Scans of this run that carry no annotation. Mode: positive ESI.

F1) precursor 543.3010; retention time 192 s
mz <- c(541.262, 133.087, 89.058, 111.045, 99.044, 95.052)
rel_int <- c(100, 14, 9, 8, 6, 5)

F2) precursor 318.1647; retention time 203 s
mz <- c(315.660, 251.080, 207.054, 277.099, 181.037, 162.063, 159.091, 163.026, 316.160, 150.090)
rel_int <- c(100, 79, 74, 40, 35, 29, 28, 27, 26, 26)

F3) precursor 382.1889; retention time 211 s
mz <- c(382.187, 379.681, 375.199, 347.165, 189.041, 251.080, 349.181, 277.091)
rel_int <- c(100, 31, 17, 12, 12, 9, 9, 9)

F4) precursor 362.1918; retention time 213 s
mz <- c(362.191, 359.683, 360.187, 163.030, 207.055)
rel_int <- c(100, 96, 30, 25, 25)

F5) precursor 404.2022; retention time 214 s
mz <- c(404.202, 401.697, 401.193, 233.068, 347.168, 349.178, 391.196, 277.098, 393.207, 99.044)
rel_int <- c(100, 14, 8, 5, 5, 5, 4, 4, 4, 4)

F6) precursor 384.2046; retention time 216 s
mz <- c(384.205, 381.697, 180.100, 89.060, 382.192, 251.078, 233.069, 111.043, 277.095, 133.086)
rel_int <- c(100, 24, 13, 12, 11, 10, 9, 8, 8, 7)

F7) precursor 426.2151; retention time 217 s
mz <- c(426.215, 423.707, 423.206, 347.164, 391.194, 393.210, 349.184, 424.210, 401.192, 233.070)
rel_int <- c(100, 15, 10, 5, 5, 4, 4, 4, 4, 4)

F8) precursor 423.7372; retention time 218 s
mz <- c(391.190, 401.193, 347.165, 277.095, 183.075, 89.059, 251.079, 305.159, 349.182, 393.214)
rel_int <- c(100, 89, 86, 84, 81, 80, 75, 64, 60, 60)

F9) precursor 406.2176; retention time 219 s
mz <- c(406.220, 403.713, 404.204, 133.085, 403.212, 233.068, 251.079, 144.079, 277.094, 89.060)
rel_int <- c(100, 13, 9, 8, 7, 5, 5, 4, 4, 4)

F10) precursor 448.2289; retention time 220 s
mz <- c(448.228, 445.220, 445.720, 435.220, 446.225, 391.195, 393.209, 89.059, 251.080, 347.167)
rel_int <- c(100, 15, 11, 4, 4, 3, 3, 3, 3, 3)

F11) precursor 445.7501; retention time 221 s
mz <- c(391.196, 347.166, 301.155, 435.219, 423.207, 375.200, 251.081, 133.085, 349.184, 393.209)
rel_int <- c(100, 87, 79, 78, 78, 78, 76, 76, 75, 74)

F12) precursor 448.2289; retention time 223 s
mz <- c(448.228, 445.719, 445.224, 89.061, 435.221, 133.086, 423.204, 446.220, 375.202, 180.101)
rel_int <- c(100, 13, 10, 5, 5, 4, 4, 4, 4, 3)

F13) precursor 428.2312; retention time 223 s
mz <- c(428.231, 425.224, 425.724, 426.220, 426.716, 177.110, 218.099, 251.080, 133.085, 403.212)
rel_int <- c(100, 27, 20, 19, 8, 7, 7, 7, 7, 6)

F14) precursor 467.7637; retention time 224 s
mz <- c(435.223, 89.061, 133.085, 393.206, 437.238, 375.199, 391.195, 445.218, 251.078, 349.183)
rel_int <- c(100, 98, 94, 77, 75, 71, 68, 61, 59, 59)

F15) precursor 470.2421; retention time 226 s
mz <- c(470.242, 467.235, 345.179, 467.743, 435.225, 133.085, 346.182, 156.077, 99.045, 468.234)
rel_int <- c(100, 14, 11, 6, 5, 5, 5, 4, 4, 4)

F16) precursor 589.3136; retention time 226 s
mz <- c(589.312, 586.304, 586.805, 587.308, 133.085, 587.809, 393.208, 89.059, 437.236, 349.181)
rel_int <- c(100, 35, 20, 10, 6, 3, 3, 3, 3, 2)

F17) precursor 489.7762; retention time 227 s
mz <- c(479.245, 133.083, 89.060, 180.100, 435.220, 393.209, 347.167, 349.183, 251.083, 277.093)
rel_int <- c(100, 93, 85, 82, 81, 81, 81, 78, 74, 71)

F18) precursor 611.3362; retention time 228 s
mz <- c(608.316, 608.818, 609.320, 133.085, 470.264, 609.820, 393.211, 437.237, 345.182, 486.260)
rel_int <- c(100, 59, 38, 13, 12, 9, 9, 9, 9, 8)

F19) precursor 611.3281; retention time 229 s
mz <- c(611.325, 608.317, 608.818, 609.319, 133.086, 89.059, 437.236, 609.822, 393.211, 470.266)
rel_int <- c(100, 31, 19, 10, 5, 4, 4, 3, 3, 3)

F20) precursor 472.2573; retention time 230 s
mz <- c(472.256, 470.241, 470.748, 469.247, 469.748, 133.083, 345.178, 347.168, 144.078, 447.099)
rel_int <- c(100, 28, 22, 14, 12, 9, 7, 6, 5, 5)

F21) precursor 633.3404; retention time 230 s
mz <- c(633.338, 344.173, 630.329, 630.831, 343.165, 631.333, 469.257, 512.239, 133.085, 437.234)
rel_int <- c(100, 33, 30, 18, 13, 10, 6, 4, 4, 3)

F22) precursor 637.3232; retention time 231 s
mz <- c(344.173, 633.840, 343.165, 637.323, 634.342, 345.176, 469.257, 512.240, 634.841, 470.260)
rel_int <- c(100, 54, 41, 41, 38, 21, 19, 13, 12, 7)

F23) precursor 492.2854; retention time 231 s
mz <- c(133.084, 489.248, 89.059, 489.751, 267.119, 347.174, 229.151, 277.098, 99.043, 163.025)
rel_int <- c(100, 74, 52, 47, 30, 30, 29, 28, 27, 27)

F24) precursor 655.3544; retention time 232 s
mz <- c(655.351, 652.342, 652.844, 653.345, 133.084, 653.846, 437.236, 89.060, 481.263, 393.209)
rel_int <- c(100, 31, 20, 9, 5, 3, 3, 2, 2, 2)

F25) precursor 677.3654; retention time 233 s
mz <- c(677.364, 674.354, 674.858, 133.085, 675.359, 89.060, 177.112, 481.261, 437.236, 675.859)
rel_int <- c(100, 27, 18, 12, 12, 5, 5, 4, 4, 3)

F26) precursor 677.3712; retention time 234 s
mz <- c(677.364, 674.356, 674.857, 675.358, 133.085, 89.060, 675.860, 437.236, 481.261, 177.111)
rel_int <- c(100, 29, 20, 10, 6, 3, 3, 3, 2, 2)

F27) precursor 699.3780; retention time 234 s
mz <- c(699.378, 696.368, 696.870, 697.372, 133.085, 437.234, 481.261, 525.289, 89.059, 393.210)
rel_int <- c(100, 23, 18, 11, 6, 4, 4, 4, 3, 3)

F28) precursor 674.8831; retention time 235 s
mz <- c(133.084, 89.059, 437.237, 177.111, 481.263, 393.210, 525.291, 349.184, 305.156, 155.070)
rel_int <- c(100, 68, 45, 39, 32, 31, 27, 23, 21, 20)

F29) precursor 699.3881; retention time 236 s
mz <- c(696.369, 696.870, 697.370, 133.085, 697.872, 437.237, 89.060, 177.112, 481.261, 393.210)
rel_int <- c(100, 73, 37, 22, 12, 9, 8, 8, 8, 7)

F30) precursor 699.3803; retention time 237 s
mz <- c(699.378, 696.369, 696.870, 697.371, 133.085, 89.059, 481.262, 437.235, 393.210, 697.876)
rel_int <- c(100, 26, 19, 11, 7, 4, 3, 3, 3, 3)

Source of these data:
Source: Homo sapiens
MS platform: impact
This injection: treatment: surgery (ileocolonic resection or colectomy); material: feces; clinical group: Crohn's disease
Title: SEED Grants - IBD Fecal
Tags: GNPS, IBD, Fecal, Metabolomics
MassIVE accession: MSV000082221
